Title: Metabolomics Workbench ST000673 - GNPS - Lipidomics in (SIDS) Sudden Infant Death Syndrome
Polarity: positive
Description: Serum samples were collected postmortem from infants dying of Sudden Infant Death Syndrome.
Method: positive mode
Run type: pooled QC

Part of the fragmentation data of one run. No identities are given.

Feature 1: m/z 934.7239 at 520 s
184.0758	14
277.1790	5
577.5183	8
603.5269	5
605.5640	19
615.4584	18
617.4971	30
656.5826	13
821.4586	6
837.6744	6
838.6817	9
874.6417	18
874.6545	12
874.6776	17
876.6735	127
876.7032	51
881.5561	6
899.6129	12
899.7408	36
899.7747	24
899.7933	6
917.7041	9
917.7482	19
934.7200	999

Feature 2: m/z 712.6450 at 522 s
74.0983	157
88.1142	11
369.3510	22
619.6059	12
621.6218	8
625.6356	11
677.6617	8
695.4294	5
712.6422	999

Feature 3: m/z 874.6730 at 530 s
184.0731	34
431.3908	17
577.5113	8
669.6210	14
689.6364	22
691.6010	33
713.5684	6
749.4694	5
786.6000	19
787.6029	105
787.6667	22
801.6967	8
815.5919	143
816.7040	22
823.4772	7
837.7023	9
839.5152	6
839.6896	13
839.7177	7
851.6939	6
857.7049	5
874.6659	999

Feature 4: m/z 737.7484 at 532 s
88.1136	333
264.2676	46
614.6293	23
620.6368	11
632.6342	271
638.6425	16
650.6423	98
737.7492	999

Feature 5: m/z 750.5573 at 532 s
59.0637	67
88.1126	33
101.1079	79
264.2697	174
265.2731	82
614.6245	34
615.6310	70
632.6373	207
633.6373	999
650.6397	35
651.6495	309
709.3814	63
750.5544	390

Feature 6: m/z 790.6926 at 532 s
55.0563	6
100.1132	92
184.0728	130
185.0766	13
186.0789	15
605.5499	91
647.5612	8
649.5233	7
649.6497	7
672.6384	13
673.6508	10
703.5740	18
730.4296	7
731.5029	11
790.6862	999

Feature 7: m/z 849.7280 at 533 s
59.0626	38
184.0750	54
472.0702	28
504.4291	11
523.4603	11
632.6292	18
633.6384	12
672.6229	13
673.6006	13
673.6312	25
724.3352	35
724.3567	33
748.6091	49
748.6418	31
762.5951	307
789.5457	30
789.5877	18
789.6409	18
790.5795	18
790.6094	44
831.7206	37
831.7521	42
832.7047	21
849.7206	999

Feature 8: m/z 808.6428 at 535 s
184.0726	101
432.3518	75
463.3783	68
487.3765	47
495.4417	97
509.4139	63
521.4583	50
523.4710	39
535.4373	155
563.4666	58
567.4440	50
591.4993	158
625.5161	93
748.6125	999
749.5048	149
791.6774	97

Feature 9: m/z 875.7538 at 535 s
59.0627	85
184.0732	154
670.6270	33
690.6434	30
760.5954	42
771.6183	59
788.6115	999
788.6778	45
808.4522	37
815.5703	95
816.5967	259
817.6990	68

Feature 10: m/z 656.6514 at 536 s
183.1762	6
309.0452	9
383.3127	15
411.3487	16
439.3789	100
467.4143	24
495.4395	9
591.3784	18
608.6353	10
616.1730	11
621.4241	7
621.5685	8
656.6502	999

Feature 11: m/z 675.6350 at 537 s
184.0733	19
615.1669	9
616.1786	245
672.6266	39
673.4999	8
675.6379	999

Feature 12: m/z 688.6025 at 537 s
133.0880	24
177.1078	10
221.1383	18
265.1635	13
503.3061	119
671.4870	48
686.3773	7
688.5956	999

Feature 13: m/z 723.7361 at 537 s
74.0992	108
88.1132	37
264.2694	76
370.3546	18
425.3652	16
426.3653	47
445.3777	33
505.4313	16
517.4391	22
520.4504	41
523.4458	26
602.6271	47
608.5797	45
614.6094	21
614.6274	36
632.6346	530
636.6793	24
650.6434	169
663.4675	18
688.5662	25
705.7058	48
706.6141	29
723.7322	999

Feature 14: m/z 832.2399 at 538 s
184.0739	24
207.0294	9
221.0853	39
267.0012	11
281.0512	69
295.1040	12
341.0162	24
355.0696	218
415.0334	25
429.0891	34
489.0499	8
503.1064	43
577.1200	18
649.5196	8
773.5101	13
815.2233	8
832.2380	999

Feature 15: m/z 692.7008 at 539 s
59.0632	116
88.1130	16
337.2769	13
339.2883	23
347.1770	7
369.3528	21
393.3392	7
404.2494	10
575.5274	7
577.5206	164
601.5187	46
619.5114	5
619.5359	11
632.1555	13
632.1765	15
632.6194	5
633.1787	34
634.6428	25
639.6225	5
657.5945	42
657.6809	12
674.6646	13
675.6447	13
675.6851	7
690.4926	19
692.7021	999

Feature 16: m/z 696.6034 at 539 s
293.2106	87
311.2219	94
369.3523	784
397.3344	66
411.3508	30
423.3501	44
439.3791	85
479.4105	96
507.4416	25
577.5168	31
581.5408	184
661.6002	27
679.5703	52
696.6018	999

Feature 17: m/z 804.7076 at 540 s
88.1134	174
184.0728	30
185.0764	6
413.2664	30
414.2701	33
493.4234	68
519.4476	6
521.4572	14
545.4539	44
547.4673	8
573.4865	16
575.5047	19
601.5162	12
621.4845	34
745.4758	33
787.6467	21
804.6993	999

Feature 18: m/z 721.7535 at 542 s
59.0636	60
88.1134	289
184.0724	135
266.2837	29
337.2754	44
347.2849	33
369.3589	65
370.3601	90
397.2650	29
423.3943	31
424.3707	33
451.2311	98
492.4809	42
521.5075	43
579.5193	32
580.5405	359
606.5553	199
622.6413	28
634.6450	192
635.6546	30
648.6553	29
653.6893	42
686.5927	30
686.6248	124
689.5698	122
704.5530	32
704.6561	60
721.7526	999

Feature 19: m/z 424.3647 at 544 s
88.1139	48
89.0604	163
133.0844	220
177.1098	97
195.1165	52
239.1476	911
325.2837	32
389.2722	31
407.3320	362
424.3618	999

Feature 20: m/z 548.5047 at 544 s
71.0863	37
88.1146	34
107.0494	152
119.0873	28
149.0594	387
163.1103	89
167.0687	139
419.3549	930
475.4121	945
512.5349	35
513.3996	47
531.4717	78
531.4925	84
548.5056	999

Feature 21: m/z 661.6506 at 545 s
293.2094	54
346.3382	43
360.3515	106
626.6144	999
661.6461	282

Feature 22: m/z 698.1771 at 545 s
467.4106	38
521.1293	79
521.1514	42
594.1674	183
638.1566	999
656.1724	67
698.1815	506

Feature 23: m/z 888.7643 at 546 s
184.0682	36
259.2050	28
571.4751	64
573.4879	51
575.4964	94
577.5081	88
587.4700	30
589.4806	114
590.4881	52
591.4868	73
591.5093	49
597.4816	77
599.5020	34
601.5186	108
602.5186	31
603.5278	63
614.4725	24
615.4942	88
715.5862	37
716.5871	50
786.6158	25
787.5972	115
787.6728	25
801.6729	118
815.6982	29
853.7219	701
871.7302	143
888.7573	999

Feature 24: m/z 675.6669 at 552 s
360.3512	367
638.5830	31
640.6266	999
641.6884	44
642.0885	43
642.2994	46
642.6675	160
642.8848	56
658.6382	75
675.6643	93

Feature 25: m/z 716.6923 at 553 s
59.0633	195
716.6932	999

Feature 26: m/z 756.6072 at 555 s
184.0728	11
337.2426	175
397.2924	15
416.3109	13
696.5848	330
756.6073	999

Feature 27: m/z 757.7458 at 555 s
83.0865	12
100.1133	251
184.0744	9
337.2419	47
338.2444	41
397.2843	9
398.3072	8
637.5391	9
696.5709	9
697.5933	136
755.3118	10
757.7446	999

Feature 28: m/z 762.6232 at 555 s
263.2372	42
463.3791	727
465.3946	999
467.4109	175
491.4106	254
517.4261	166
519.4425	160
545.4573	318
573.4892	249
601.5197	795
680.6212	127
727.6225	51
745.6353	224

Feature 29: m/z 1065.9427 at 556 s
149.0228	132
167.0276	37
184.0748	33
261.1521	53
360.3548	38
391.2853	999
640.6294	672
645.6091	52
675.6556	130
675.6744	139
767.6050	125
785.6148	34
1048.8481	40
1048.8672	66

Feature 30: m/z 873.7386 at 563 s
102.1281	47
184.0740	227
786.5994	999
815.6902	33

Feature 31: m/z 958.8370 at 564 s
88.1136	83
605.5471	25
613.4816	38
623.5027	15
637.4826	9
647.5009	286
649.5186	44
717.6072	10
718.5955	9
821.4722	11
857.7131	28
871.6976	26
941.7228	84
958.8375	999

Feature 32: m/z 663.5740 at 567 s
179.1459	56
215.1765	49
229.1852	48
243.2070	49
277.2197	161
295.2260	511
369.3495	999
495.2710	101
551.3254	166
562.4081	65
576.4198	129
589.6341	51
607.3918	83
646.5929	96
663.5643	618

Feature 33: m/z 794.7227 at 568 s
74.0989	217
100.1135	26
184.0746	19
468.4161	12
566.4351	12
794.7215	999

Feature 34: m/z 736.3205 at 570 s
179.0027	61
184.0732	106
186.0865	36
257.2132	55
357.9724	43
431.2905	167
439.3803	701
463.3729	144
465.4005	65
491.4118	138
493.4312	42
495.4324	251
519.4408	999
521.4441	43
547.4653	50
551.5101	44
575.5074	76
611.2482	56
617.1786	69
618.1772	122
640.1761	41
683.5560	89
687.6794	40
701.5731	372
701.6440	40
719.5604	51
719.5874	61
719.6437	41

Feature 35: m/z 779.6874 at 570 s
59.0635	125
221.0488	17
222.0492	8
473.3293	13
474.3331	30
726.6169	14
744.6248	126
762.6390	16
769.6382	7
779.6873	999

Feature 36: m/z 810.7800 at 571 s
88.1138	783
89.1169	187
184.0737	999
578.5214	62
579.5219	79
627.5820	50
751.5313	91
751.5853	58

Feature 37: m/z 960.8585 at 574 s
88.1133	74
613.4803	17
615.4893	12
623.5009	18
625.5150	18
639.4857	6
647.4999	31
649.5204	147
651.5366	5
687.5566	7
795.6628	7
796.6475	22
872.7141	8
873.7126	52
883.5510	5
900.6201	6
925.7869	31
925.8219	5
943.6175	9
943.7300	40
943.7816	39
960.8492	999

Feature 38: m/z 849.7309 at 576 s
74.0967	59
88.1142	41
102.1288	460
103.0855	31
103.1322	85
184.0730	124
576.4813	68
758.7364	51
761.5880	74
762.5997	999
789.6065	38
790.5983	45
831.6763	37
832.7460	37
846.6722	43

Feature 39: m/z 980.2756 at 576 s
207.0327	10
221.0845	29
281.0508	70
291.2317	20
295.1071	14
341.0193	35
355.0695	72
369.1239	12
415.0382	18
429.0885	109
503.1087	85
655.4980	29
895.6741	10
963.2507	16
963.7270	271
980.2782	999

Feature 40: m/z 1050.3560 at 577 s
88.1134	240
184.0707	26
517.4208	12
767.5807	30
790.6777	24
795.6476	92
821.6649	37
822.6479	10
822.6788	111
823.6577	35
937.5795	37
965.7256	21
969.5299	16
999.7808	49
1015.8337	22
1050.3478	999

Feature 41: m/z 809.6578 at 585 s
59.0626	117
60.0684	15
60.0840	18
184.0730	49
467.4129	37
521.4589	30
531.4385	13
577.5086	12
626.5179	19
626.5418	14
626.5760	30
749.6801	16
750.5102	18
750.5315	21
750.5701	32
807.1393	15
809.6606	999

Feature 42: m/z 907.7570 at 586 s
184.0762	43
467.4108	53
521.4584	43
549.4967	50
822.6740	96
847.6315	999
904.8430	33

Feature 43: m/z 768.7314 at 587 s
467.4094	408
468.4136	999
469.4166	874
493.4255	145
494.4282	482
495.4324	556
496.4445	210
497.4464	197
521.4572	149
522.4598	473
523.4637	661
525.4770	30
549.4863	140
550.4909	482
551.4941	862
577.5178	71
578.5227	307
579.5255	572
751.6680	71

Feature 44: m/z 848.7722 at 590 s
74.0986	143
100.1143	7
184.0721	12
566.4256	7
567.4404	11
589.5574	5
761.5858	46
797.6681	9
831.7983	19
848.7647	999

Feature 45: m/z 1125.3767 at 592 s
88.1141	182
89.1211	21
184.0786	15
219.1822	15
324.3228	12
521.4526	7
797.6711	19
818.7283	19
823.6528	94
824.6847	28
1108.7395	36
1125.3708	999

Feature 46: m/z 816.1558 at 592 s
184.0718	999
185.0757	97
393.2979	56
493.4127	71
495.4440	190
517.4147	186
519.4320	238
519.4504	146
521.4512	81
537.4904	49
543.4515	50
551.4946	167
575.5038	102
577.5071	181
577.5324	102
599.5075	359
605.5524	70
758.5613	59
797.6829	160
799.6690	241

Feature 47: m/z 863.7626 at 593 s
88.1134	155
89.1162	19
197.0802	29
551.5048	178
552.5075	413
576.5112	15
578.5190	21
590.4846	18
846.7264	105
863.7676	999

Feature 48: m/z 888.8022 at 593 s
88.1132	501
575.5021	127
577.5187	480
589.4791	18
601.5190	72
603.5350	32
615.4974	23
871.7360	93
888.7929	999

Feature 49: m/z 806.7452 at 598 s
263.2372	34
507.4401	394
509.4556	999
519.4402	366
521.4554	288
523.4728	34
533.4561	203
535.4711	127
547.4711	411
549.4879	78
561.4874	476
563.5029	77
575.5031	165
589.5172	586
603.5345	48
789.7004	48

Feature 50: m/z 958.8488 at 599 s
88.1142	40
599.5046	51
613.5240	67
637.5202	73
659.5468	51
800.6779	50
873.6982	30
875.6957	32
876.7123	999
900.7140	47
926.7853	73
941.7858	117
941.8171	37

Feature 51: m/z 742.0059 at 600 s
467.4096	35
468.3998	10
524.4641	34
524.4866	11
576.8287	11
577.8498	302
659.9255	145
739.6212	13
742.0054	999
